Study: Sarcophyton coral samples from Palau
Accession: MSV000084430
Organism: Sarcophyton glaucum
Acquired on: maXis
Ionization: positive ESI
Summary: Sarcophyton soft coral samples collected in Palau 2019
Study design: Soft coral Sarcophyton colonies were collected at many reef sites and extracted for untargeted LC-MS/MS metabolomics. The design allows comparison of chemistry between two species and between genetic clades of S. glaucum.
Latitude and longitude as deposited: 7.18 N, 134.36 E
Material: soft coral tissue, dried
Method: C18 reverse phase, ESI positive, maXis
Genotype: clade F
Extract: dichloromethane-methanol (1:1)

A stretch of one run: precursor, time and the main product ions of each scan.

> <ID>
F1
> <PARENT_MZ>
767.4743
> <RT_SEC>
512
ProductMz & Abund \\
86.063 & 2 \\
124.971 & 1 \\
184.052 & 100 \\
185.055 & 5 \\
321.305 & 1 \\
491.258 & 11 \\
492.263 & 3 \\
517.273 & 7 \\
518.276 & 2 \\
767.474 & 58 \\
$$$$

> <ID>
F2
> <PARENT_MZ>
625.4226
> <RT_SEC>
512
ProductMz & Abund \\
339.183 & 16 \\
340.187 & 4 \\
393.965 & 3 \\
477.986 & 4 \\
540.005 & 11 \\
558.015 & 4 \\
622.029 & 100 \\
623.031 & 24 \\
623.408 & 7 \\
625.423 & 21 \\
$$$$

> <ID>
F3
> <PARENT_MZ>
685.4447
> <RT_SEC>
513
ProductMz & Abund \\
353.200 & 34 \\
355.179 & 24 \\
356.186 & 40 \\
399.208 & 100 \\
400.211 & 26 \\
682.420 & 15 \\
682.600 & 18 \\
683.428 & 67 \\
683.602 & 15 \\
685.444 & 92 \\
$$$$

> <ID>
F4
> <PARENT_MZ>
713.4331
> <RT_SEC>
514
ProductMz & Abund \\
184.052 & 46 \\
321.173 & 17 \\
334.204 & 15 \\
355.180 & 20 \\
355.216 & 18 \\
381.196 & 42 \\
653.415 & 46 \\
654.421 & 20 \\
711.426 & 15 \\
713.429 & 100 \\
$$$$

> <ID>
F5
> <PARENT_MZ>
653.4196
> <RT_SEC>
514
ProductMz & Abund \\
165.067 & 4 \\
230.174 & 4 \\
248.187 & 7 \\
328.157 & 4 \\
339.183 & 8 \\
341.200 & 4 \\
367.179 & 100 \\
368.183 & 22 \\
369.190 & 5 \\
653.416 & 46 \\
$$$$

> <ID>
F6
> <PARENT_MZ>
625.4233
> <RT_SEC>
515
ProductMz & Abund \\
339.184 & 78 \\
340.187 & 19 \\
475.991 & 4 \\
477.986 & 6 \\
540.003 & 14 \\
558.016 & 4 \\
622.028 & 100 \\
623.032 & 23 \\
623.405 & 5 \\
625.423 & 88 \\
$$$$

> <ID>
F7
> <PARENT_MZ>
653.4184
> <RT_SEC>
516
ProductMz & Abund \\
84.994 & 15 \\
248.185 & 16 \\
299.189 & 15 \\
339.183 & 29 \\
339.243 & 15 \\
353.164 & 34 \\
367.179 & 100 \\
368.183 & 22 \\
651.410 & 15 \\
653.419 & 92 \\
$$$$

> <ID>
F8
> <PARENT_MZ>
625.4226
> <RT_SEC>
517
ProductMz & Abund \\
339.183 & 32 \\
340.187 & 7 \\
475.990 & 4 \\
477.987 & 6 \\
540.005 & 14 \\
558.015 & 5 \\
622.029 & 100 \\
623.032 & 24 \\
623.408 & 4 \\
625.423 & 37 \\
$$$$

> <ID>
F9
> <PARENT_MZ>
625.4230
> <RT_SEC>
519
ProductMz & Abund \\
339.183 & 30 \\
340.187 & 8 \\
475.991 & 4 \\
477.987 & 5 \\
540.003 & 13 \\
558.016 & 5 \\
622.028 & 100 \\
623.031 & 24 \\
623.407 & 5 \\
625.423 & 50 \\
$$$$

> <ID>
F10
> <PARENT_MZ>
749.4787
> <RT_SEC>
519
ProductMz & Abund \\
184.052 & 100 \\
185.055 & 8 \\
339.183 & 11 \\
361.264 & 10 \\
392.284 & 3 \\
428.370 & 3 \\
433.267 & 5 \\
746.611 & 6 \\
747.608 & 3 \\
749.480 & 22 \\
$$$$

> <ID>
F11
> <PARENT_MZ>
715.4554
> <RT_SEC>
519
ProductMz & Abund \\
184.053 & 100 \\
185.056 & 6 \\
325.263 & 13 \\
355.214 & 9 \\
356.186 & 7 \\
653.417 & 4 \\
655.438 & 21 \\
656.434 & 7 \\
713.445 & 18 \\
715.456 & 46 \\
$$$$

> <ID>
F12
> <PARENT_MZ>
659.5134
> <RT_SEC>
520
ProductMz & Abund \\
262.238 & 74 \\
263.242 & 14 \\
296.246 & 20 \\
355.180 & 22 \\
486.464 & 11 \\
516.475 & 86 \\
517.478 & 33 \\
534.486 & 100 \\
535.489 & 37 \\
536.493 & 8 \\
$$$$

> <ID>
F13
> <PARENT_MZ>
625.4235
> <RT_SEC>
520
ProductMz & Abund \\
339.183 & 9 \\
393.962 & 3 \\
475.991 & 3 \\
477.985 & 6 \\
540.004 & 12 \\
558.017 & 4 \\
622.029 & 100 \\
623.031 & 22 \\
623.405 & 7 \\
625.422 & 24 \\
$$$$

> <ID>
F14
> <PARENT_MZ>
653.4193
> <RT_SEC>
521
ProductMz & Abund \\
84.995 & 12 \\
339.181 & 25 \\
339.242 & 18 \\
367.181 & 94 \\
368.182 & 24 \\
369.159 & 41 \\
398.196 & 12 \\
650.407 & 21 \\
651.429 & 17 \\
653.418 & 100 \\
$$$$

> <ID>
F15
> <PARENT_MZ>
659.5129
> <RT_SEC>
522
ProductMz & Abund \\
262.239 & 78 \\
263.242 & 18 \\
296.246 & 18 \\
355.179 & 8 \\
486.462 & 10 \\
516.475 & 84 \\
517.477 & 32 \\
534.485 & 100 \\
535.489 & 34 \\
657.438 & 10 \\
$$$$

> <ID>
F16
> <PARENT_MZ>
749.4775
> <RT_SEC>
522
ProductMz & Abund \\
184.052 & 68 \\
185.056 & 6 \\
339.183 & 32 \\
340.186 & 7 \\
361.265 & 6 \\
433.266 & 22 \\
434.269 & 6 \\
746.607 & 3 \\
747.606 & 4 \\
749.477 & 100 \\
$$$$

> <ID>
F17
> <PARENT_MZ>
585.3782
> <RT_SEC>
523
ProductMz & Abund \\
163.052 & 23 \\
165.068 & 36 \\
177.070 & 20 \\
203.088 & 23 \\
283.157 & 18 \\
301.167 & 44 \\
333.196 & 100 \\
334.199 & 19 \\
355.178 & 24 \\
583.387 & 45 \\
$$$$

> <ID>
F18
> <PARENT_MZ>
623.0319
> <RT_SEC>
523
ProductMz & Abund \\
339.183 & 42 \\
357.195 & 23 \\
369.194 & 20 \\
393.963 & 19 \\
455.984 & 16 \\
475.987 & 18 \\
477.984 & 38 \\
540.003 & 94 \\
558.014 & 31 \\
623.033 & 100 \\
$$$$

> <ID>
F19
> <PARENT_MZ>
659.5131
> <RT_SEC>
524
ProductMz & Abund \\
262.239 & 74 \\
263.242 & 19 \\
296.246 & 21 \\
355.179 & 11 \\
516.475 & 94 \\
517.479 & 34 \\
534.486 & 100 \\
535.489 & 39 \\
536.493 & 8 \\
657.439 & 18 \\
$$$$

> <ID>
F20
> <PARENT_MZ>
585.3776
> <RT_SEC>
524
ProductMz & Abund \\
151.050 & 14 \\
163.052 & 26 \\
165.067 & 44 \\
177.069 & 23 \\
203.087 & 31 \\
273.171 & 23 \\
283.156 & 21 \\
301.168 & 50 \\
333.195 & 100 \\
334.199 & 23 \\
$$$$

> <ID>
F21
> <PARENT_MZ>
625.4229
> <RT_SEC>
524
ProductMz & Abund \\
339.182 & 7 \\
355.179 & 4 \\
475.990 & 4 \\
477.984 & 6 \\
540.003 & 14 \\
558.018 & 4 \\
622.029 & 100 \\
623.031 & 25 \\
623.406 & 12 \\
625.422 & 18 \\
$$$$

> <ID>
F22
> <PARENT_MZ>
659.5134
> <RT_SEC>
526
ProductMz & Abund \\
262.239 & 78 \\
263.241 & 17 \\
296.246 & 21 \\
355.179 & 45 \\
356.184 & 8 \\
516.476 & 90 \\
517.479 & 33 \\
534.485 & 100 \\
535.489 & 36 \\
657.440 & 24 \\
$$$$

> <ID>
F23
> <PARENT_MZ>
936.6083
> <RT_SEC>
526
ProductMz & Abund \\
355.183 & 2 \\
566.550 & 2 \\
625.428 & 1 \\
627.437 & 1 \\
681.583 & 1 \\
793.487 & 1 \\
879.594 & 2 \\
933.574 & 1 \\
934.588 & 1 \\
936.608 & 100 \\
$$$$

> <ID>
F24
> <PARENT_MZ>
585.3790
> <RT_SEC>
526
ProductMz & Abund \\
151.050 & 16 \\
163.051 & 32 \\
165.068 & 42 \\
177.070 & 17 \\
203.088 & 26 \\
273.172 & 19 \\
283.155 & 24 \\
301.169 & 43 \\
333.197 & 100 \\
334.200 & 20 \\
$$$$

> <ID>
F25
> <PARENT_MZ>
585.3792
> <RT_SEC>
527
ProductMz & Abund \\
151.052 & 14 \\
163.052 & 33 \\
165.068 & 47 \\
177.069 & 17 \\
203.088 & 23 \\
273.172 & 16 \\
283.156 & 22 \\
301.168 & 40 \\
333.196 & 100 \\
334.201 & 24 \\
$$$$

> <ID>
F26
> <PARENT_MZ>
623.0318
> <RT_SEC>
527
ProductMz & Abund \\
339.183 & 28 \\
355.178 & 17 \\
393.964 & 15 \\
455.982 & 20 \\
475.988 & 14 \\
477.986 & 33 \\
487.372 & 12 \\
540.004 & 79 \\
558.015 & 23 \\
623.032 & 100 \\
$$$$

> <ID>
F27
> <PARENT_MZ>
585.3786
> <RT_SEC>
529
ProductMz & Abund \\
163.051 & 26 \\
165.068 & 41 \\
177.070 & 12 \\
203.087 & 28 \\
273.172 & 20 \\
283.155 & 19 \\
301.168 & 42 \\
333.196 & 100 \\
334.199 & 18 \\
357.194 & 13 \\
$$$$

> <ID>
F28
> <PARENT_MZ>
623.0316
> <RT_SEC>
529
ProductMz & Abund \\
339.184 & 18 \\
355.178 & 13 \\
393.966 & 19 \\
415.967 & 11 \\
455.982 & 19 \\
475.989 & 18 \\
477.985 & 30 \\
540.005 & 83 \\
558.015 & 27 \\
623.032 & 100 \\
$$$$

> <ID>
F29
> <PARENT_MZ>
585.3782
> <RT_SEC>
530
ProductMz & Abund \\
163.052 & 32 \\
165.068 & 34 \\
177.070 & 18 \\
191.086 & 17 \\
203.087 & 23 \\
273.170 & 21 \\
283.155 & 21 \\
301.167 & 48 \\
333.195 & 100 \\
334.199 & 23 \\
$$$$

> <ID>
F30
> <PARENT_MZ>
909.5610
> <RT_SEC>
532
ProductMz & Abund \\
104.077 & 3 \\
184.053 & 2 \\
207.979 & 3 \\
313.264 & 2 \\
314.269 & 2 \\
653.314 & 4 \\
659.362 & 9 \\
660.375 & 2 \\
851.555 & 4 \\
909.562 & 100 \\
$$$$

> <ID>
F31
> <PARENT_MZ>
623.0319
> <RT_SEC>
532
ProductMz & Abund \\
339.182 & 12 \\
371.210 & 13 \\
393.965 & 17 \\
413.973 & 10 \\
455.983 & 15 \\
475.989 & 19 \\
477.985 & 29 \\
540.005 & 82 \\
558.015 & 29 \\
623.033 & 100 \\
$$$$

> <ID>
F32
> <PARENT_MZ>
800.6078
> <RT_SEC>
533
ProductMz & Abund \\
104.076 & 9 \\
105.080 & 2 \\
124.972 & 2 \\
132.074 & 5 \\
178.086 & 2 \\
184.052 & 100 \\
185.056 & 10 \\
797.628 & 6 \\
798.633 & 6 \\
800.609 & 67 \\
$$$$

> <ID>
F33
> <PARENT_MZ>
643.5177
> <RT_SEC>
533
ProductMz & Abund \\
262.238 & 59 \\
263.241 & 13 \\
280.251 & 26 \\
500.479 & 91 \\
501.483 & 35 \\
502.489 & 10 \\
518.490 & 100 \\
519.494 & 36 \\
520.500 & 9 \\
625.507 & 5 \\
$$$$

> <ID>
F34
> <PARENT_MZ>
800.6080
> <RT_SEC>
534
ProductMz & Abund \\
86.062 & 2 \\
104.076 & 10 \\
132.075 & 6 \\
184.052 & 100 \\
185.055 & 9 \\
333.233 & 3 \\
797.631 & 5 \\
798.539 & 2 \\
798.618 & 4 \\
800.605 & 70 \\
$$$$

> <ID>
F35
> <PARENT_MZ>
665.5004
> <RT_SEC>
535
ProductMz & Abund \\
129.976 & 18 \\
147.988 & 88 \\
300.278 & 13 \\
538.517 & 53 \\
539.520 & 20 \\
540.473 & 89 \\
541.477 & 35 \\
558.485 & 88 \\
559.489 & 38 \\
665.501 & 100 \\
$$$$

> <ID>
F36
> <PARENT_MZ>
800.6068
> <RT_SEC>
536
ProductMz & Abund \\
104.076 & 13 \\
132.075 & 7 \\
184.053 & 100 \\
185.055 & 9 \\
186.056 & 3 \\
333.234 & 2 \\
797.631 & 5 \\
798.538 & 2 \\
798.630 & 4 \\
800.606 & 79 \\
$$$$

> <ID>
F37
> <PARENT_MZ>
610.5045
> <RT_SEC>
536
ProductMz & Abund \\
84.994 & 11 \\
95.054 & 7 \\
151.124 & 8 \\
193.138 & 11 \\
237.057 & 11 \\
295.178 & 31 \\
296.185 & 8 \\
355.179 & 17 \\
357.193 & 17 \\
610.504 & 100 \\
$$$$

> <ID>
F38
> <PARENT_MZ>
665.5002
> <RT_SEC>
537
ProductMz & Abund \\
129.975 & 19 \\
147.988 & 90 \\
300.279 & 11 \\
538.518 & 47 \\
539.520 & 16 \\
540.473 & 86 \\
541.476 & 32 \\
558.483 & 94 \\
559.488 & 38 \\
665.500 & 100 \\
$$$$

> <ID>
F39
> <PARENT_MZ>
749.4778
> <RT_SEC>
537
ProductMz & Abund \\
184.052 & 100 \\
185.056 & 8 \\
339.182 & 8 \\
361.264 & 5 \\
433.269 & 9 \\
613.555 & 4 \\
687.484 & 8 \\
688.480 & 4 \\
746.599 & 6 \\
749.479 & 48 \\
$$$$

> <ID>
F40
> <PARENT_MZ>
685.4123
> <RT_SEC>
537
ProductMz & Abund \\
169.972 & 10 \\
260.223 & 41 \\
353.200 & 100 \\
354.203 & 26 \\
355.179 & 18 \\
355.212 & 14 \\
682.601 & 23 \\
683.440 & 15 \\
683.602 & 11 \\
685.420 & 88 \\
$$$$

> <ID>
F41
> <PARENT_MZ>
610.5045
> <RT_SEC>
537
ProductMz & Abund \\
84.994 & 10 \\
151.124 & 9 \\
193.139 & 14 \\
237.057 & 14 \\
257.231 & 6 \\
295.178 & 39 \\
296.184 & 7 \\
355.179 & 7 \\
357.196 & 12 \\
610.504 & 100 \\
$$$$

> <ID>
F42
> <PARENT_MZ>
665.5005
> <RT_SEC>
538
ProductMz & Abund \\
129.975 & 16 \\
147.988 & 94 \\
300.278 & 11 \\
538.518 & 45 \\
539.520 & 17 \\
540.472 & 91 \\
541.477 & 36 \\
558.485 & 100 \\
559.488 & 42 \\
665.500 & 90 \\
$$$$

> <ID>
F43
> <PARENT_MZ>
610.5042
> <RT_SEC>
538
ProductMz & Abund \\
84.995 & 11 \\
109.071 & 6 \\
193.139 & 11 \\
237.057 & 11 \\
257.234 & 6 \\
295.178 & 49 \\
296.183 & 13 \\
355.178 & 7 \\
357.194 & 10 \\
610.504 & 100 \\
$$$$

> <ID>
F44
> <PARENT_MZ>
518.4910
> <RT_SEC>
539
ProductMz & Abund \\
109.071 & 6 \\
119.057 & 6 \\
245.208 & 8 \\
262.237 & 27 \\
280.250 & 51 \\
281.252 & 9 \\
334.300 & 8 \\
500.480 & 100 \\
501.483 & 42 \\
518.489 & 51 \\
$$$$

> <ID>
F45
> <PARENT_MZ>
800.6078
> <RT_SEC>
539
ProductMz & Abund \\
104.076 & 15 \\
132.075 & 7 \\
184.052 & 100 \\
185.055 & 8 \\
186.057 & 3 \\
797.561 & 4 \\
797.624 & 7 \\
798.567 & 4 \\
798.634 & 5 \\
800.607 & 95 \\
$$$$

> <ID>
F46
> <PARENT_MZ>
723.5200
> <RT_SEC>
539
ProductMz & Abund \\
104.077 & 6 \\
184.052 & 21 \\
262.241 & 9 \\
500.479 & 13 \\
518.491 & 15 \\
658.531 & 5 \\
720.484 & 17 \\
720.580 & 6 \\
721.490 & 12 \\
723.518 & 100 \\
$$$$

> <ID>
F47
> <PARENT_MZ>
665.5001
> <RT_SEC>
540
ProductMz & Abund \\
129.976 & 19 \\
147.988 & 95 \\
300.278 & 14 \\
538.517 & 42 \\
539.522 & 14 \\
540.473 & 82 \\
541.476 & 34 \\
558.484 & 97 \\
559.488 & 35 \\
665.499 & 100 \\
$$$$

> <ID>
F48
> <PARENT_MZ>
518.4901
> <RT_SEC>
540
ProductMz & Abund \\
95.053 & 9 \\
245.212 & 6 \\
262.237 & 22 \\
280.250 & 54 \\
281.254 & 7 \\
334.300 & 11 \\
500.479 & 100 \\
501.483 & 39 \\
502.491 & 9 \\
518.491 & 33 \\
$$$$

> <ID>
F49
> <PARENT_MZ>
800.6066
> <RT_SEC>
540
ProductMz & Abund \\
104.076 & 20 \\
124.972 & 3 \\
132.076 & 8 \\
184.052 & 100 \\
185.056 & 14 \\
186.057 & 2 \\
797.631 & 6 \\
798.553 & 3 \\
798.640 & 4 \\
800.606 & 83 \\
$$$$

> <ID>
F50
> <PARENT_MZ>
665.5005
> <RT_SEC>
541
ProductMz & Abund \\
129.976 & 22 \\
147.988 & 100 \\
300.279 & 12 \\
538.517 & 46 \\
539.520 & 16 \\
540.473 & 81 \\
541.476 & 32 \\
558.483 & 93 \\
559.488 & 35 \\
665.501 & 93 \\
$$$$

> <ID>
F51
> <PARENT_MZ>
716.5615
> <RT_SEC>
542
ProductMz & Abund \\
184.052 & 100 \\
185.056 & 5 \\
250.237 & 7 \\
262.238 & 80 \\
263.242 & 18 \\
280.250 & 9 \\
516.475 & 17 \\
517.478 & 6 \\
534.485 & 13 \\
716.560 & 6 \\
$$$$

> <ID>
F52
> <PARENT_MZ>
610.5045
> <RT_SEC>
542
ProductMz & Abund \\
84.994 & 14 \\
95.053 & 6 \\
165.141 & 6 \\
193.139 & 19 \\
237.057 & 12 \\
257.232 & 6 \\
295.178 & 56 \\
296.181 & 10 \\
357.195 & 10 \\
610.504 & 100 \\
$$$$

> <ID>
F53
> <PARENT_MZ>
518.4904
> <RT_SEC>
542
ProductMz & Abund \\
109.072 & 7 \\
119.057 & 8 \\
256.249 & 8 \\
262.240 & 27 \\
263.240 & 8 \\
280.250 & 43 \\
500.479 & 100 \\
501.482 & 34 \\
502.484 & 8 \\
518.490 & 44 \\
$$$$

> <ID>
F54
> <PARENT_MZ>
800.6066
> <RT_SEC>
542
ProductMz & Abund \\
86.063 & 2 \\
104.076 & 11 \\
132.076 & 6 \\
184.052 & 100 \\
185.056 & 10 \\
736.541 & 5 \\
737.540 & 2 \\
797.628 & 6 \\
798.630 & 4 \\
800.607 & 91 \\
$$$$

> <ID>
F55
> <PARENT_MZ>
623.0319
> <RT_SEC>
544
ProductMz & Abund \\
165.141 & 13 \\
207.156 & 14 \\
262.239 & 21 \\
393.966 & 17 \\
455.983 & 16 \\
475.990 & 16 \\
477.987 & 28 \\
540.005 & 87 \\
558.015 & 30 \\
623.032 & 100 \\
$$$$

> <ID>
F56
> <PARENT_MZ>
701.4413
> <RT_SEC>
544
ProductMz & Abund \\
337.164 & 41 \\
339.184 & 26 \\
371.210 & 25 \\
397.190 & 85 \\
398.196 & 25 \\
399.208 & 100 \\
400.213 & 17 \\
698.518 & 19 \\
699.449 & 24 \\
701.441 & 55 \\
$$$$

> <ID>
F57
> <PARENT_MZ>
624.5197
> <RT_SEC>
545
ProductMz & Abund \\
207.155 & 3 \\
262.239 & 4 \\
393.963 & 3 \\
455.983 & 3 \\
475.990 & 3 \\
477.985 & 5 \\
540.004 & 15 \\
558.018 & 4 \\
622.028 & 100 \\
624.520 & 26 \\
$$$$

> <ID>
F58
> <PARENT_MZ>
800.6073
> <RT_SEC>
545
ProductMz & Abund \\
104.076 & 16 \\
124.972 & 3 \\
132.074 & 7 \\
184.052 & 100 \\
185.057 & 13 \\
797.506 & 2 \\
797.628 & 7 \\
798.546 & 3 \\
798.635 & 4 \\
800.607 & 87 \\
$$$$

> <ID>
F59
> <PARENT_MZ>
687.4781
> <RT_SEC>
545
ProductMz & Abund \\
169.973 & 13 \\
353.199 & 11 \\
355.178 & 4 \\
355.216 & 13 \\
399.210 & 5 \\
431.235 & 5 \\
627.458 & 6 \\
685.445 & 33 \\
685.517 & 4 \\
687.479 & 100 \\
$$$$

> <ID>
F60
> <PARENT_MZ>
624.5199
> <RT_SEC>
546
ProductMz & Abund \\
165.141 & 4 \\
207.155 & 5 \\
262.239 & 3 \\
355.181 & 4 \\
393.963 & 3 \\
477.985 & 5 \\
540.004 & 12 \\
558.013 & 5 \\
622.028 & 100 \\
624.519 & 34 \\
$$$$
